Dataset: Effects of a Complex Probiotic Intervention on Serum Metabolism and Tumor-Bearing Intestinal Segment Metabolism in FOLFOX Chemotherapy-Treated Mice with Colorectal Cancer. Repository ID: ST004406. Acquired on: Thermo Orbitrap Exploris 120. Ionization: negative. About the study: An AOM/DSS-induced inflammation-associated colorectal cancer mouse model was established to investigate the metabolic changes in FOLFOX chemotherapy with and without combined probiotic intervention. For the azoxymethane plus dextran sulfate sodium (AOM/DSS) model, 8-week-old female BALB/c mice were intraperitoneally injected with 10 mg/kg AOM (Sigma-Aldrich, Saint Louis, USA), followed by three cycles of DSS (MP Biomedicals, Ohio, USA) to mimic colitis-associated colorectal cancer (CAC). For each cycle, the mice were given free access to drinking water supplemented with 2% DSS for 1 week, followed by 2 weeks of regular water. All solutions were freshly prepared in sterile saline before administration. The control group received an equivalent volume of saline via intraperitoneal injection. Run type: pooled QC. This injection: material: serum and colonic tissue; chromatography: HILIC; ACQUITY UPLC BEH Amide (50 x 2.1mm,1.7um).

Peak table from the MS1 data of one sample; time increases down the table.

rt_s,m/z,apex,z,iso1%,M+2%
248,294.886,9.2e4,-,-,-
248,102.056,8.3e4,-,-,-
248,275.020,8.1e4,-,-,-
248,114.056,7.8e4,-,-,-
248,112.985,7.8e4,-,-,-
248,178.962,6.4e4,-,-,-
248,131.034,6.3e4,-,-,-
248,90.009,5.2e4,-,-,-
248,234.903,4.6e4,-,-,-
248,149.046,4.5e4,-,-,-
248,171.102,4.5e4,-,-,-
248,115.040,4.5e4,-,-,-
248,309.279,4.0e4,-,-,-
248,119.035,3.8e4,-,-,-
248,434.864,3.3e4,-,-,-
248,110.024,3.2e4,-,-,-
248,301.216,3.2e4,-,-,-
248,202.025,3.1e4,-,-,-
248,242.849,2.8e4,-,-,-
248,137.024,2.8e4,-,-,-
248,149.944,2.6e4,-,-,-
248,144.066,2.5e4,-,-,-
248,299.258,2.3e4,-,-,-
249,89.024,1.5e6,1,4,-
249,456.806,1.1e6,-,-,-
249,472.780,5.8e5,-,-,-
249,576.756,3.7e5,-,-,-
249,592.729,3.0e5,-,-,-
249,176.933,1.9e5,-,-,-
249,696.704,1.9e5,-,-,-
249,116.071,1.7e5,-,-,-
249,130.087,1.5e5,-,-,-
249,712.678,1.5e5,-,-,-
249,112.051,1.4e5,-,-,-
249,88.040,1.3e5,-,-,-
249,458.801,1.3e5,-,-,-
249,474.777,1.2e5,-,-,-
249,594.726,1.2e5,-,-,-
249,578.752,1.2e5,-,-,-
249,123.902,9.8e4,-,-,-
249,832.627,9.6e4,-,-,-
249,488.754,9.0e4,-,-,-
249,608.703,6.9e4,-,-,-
249,714.674,6.2e4,-,-,-
249,75.008,4.9e4,-,-,-
249,728.651,4.7e4,-,-,-
249,112.040,4.6e4,-,-,-
249,228.910,3.7e4,-,-,-
249,256.960,3.2e4,-,-,-
249,199.133,3.0e4,-,-,-
249,307.263,2.9e4,-,-,-
249,127.897,2.7e4,-,-,-
249,185.117,2.5e4,-,-,-
249,274.103,5.5e5,1,11,-
249,196.885,5.4e5,-,-,-
249,96.962,5.1e5,-,-,-
249,103.040,3.2e5,-,-,-
249,158.993,2.7e5,-,-,-
249,96.965,1.8e5,-,-,-
249,251.866,8.7e4,-,-,-
249,171.910,8.6e4,-,-,-
249,272.918,8.1e4,-,-,-
249,113.024,7.0e4,-,-,-
249,218.944,6.1e4,-,-,-
249,143.034,5.4e4,-,-,-
249,111.020,5.1e4,-,-,-
249,125.899,5.0e4,-,-,-
249,122.024,4.5e4,-,-,-
249,286.970,4.4e4,-,-,-
249,87.008,4.3e4,-,-,-
249,233.077,4.0e4,-,-,-
249,105.989,3.5e4,-,-,-
249,295.892,3.3e4,-,-,-
249,283.103,3.2e4,-,-,-
249,99.008,3.0e4,-,-,-
249,129.055,2.8e4,-,-,-
249,134.047,2.5e4,-,-,-
250,88.988,1.8e6,1,2,-
250,269.942,5.9e5,-,-,-
250,330.891,5.0e5,1,18,-
250,253.913,4.4e5,1,17,-
250,254.910,4.3e5,-,-,-
250,310.854,4.2e5,-,-,-
250,270.924,4.1e5,-,-,-
250,306.856,3.7e5,-,-,-
250,309.855,3.6e5,-,-,-
250,312.985,3.1e5,-,-,-
250,240.870,3.0e5,-,-,-
250,271.937,2.6e5,-,-,-
250,308.854,2.5e5,-,-,-
250,348.901,2.2e5,-,-,-
250,135.029,2.0e5,-,-,-
250,177.003,2.0e5,-,-,-
250,237.870,1.9e5,-,-,-
250,260.872,1.8e5,-,-,-
250,234.871,1.8e5,-,-,-
250,238.869,1.7e5,-,-,-
250,392.922,1.4e5,-,-,-
250,220.939,1.3e5,-,-,-
250,239.870,1.2e5,-,-,-
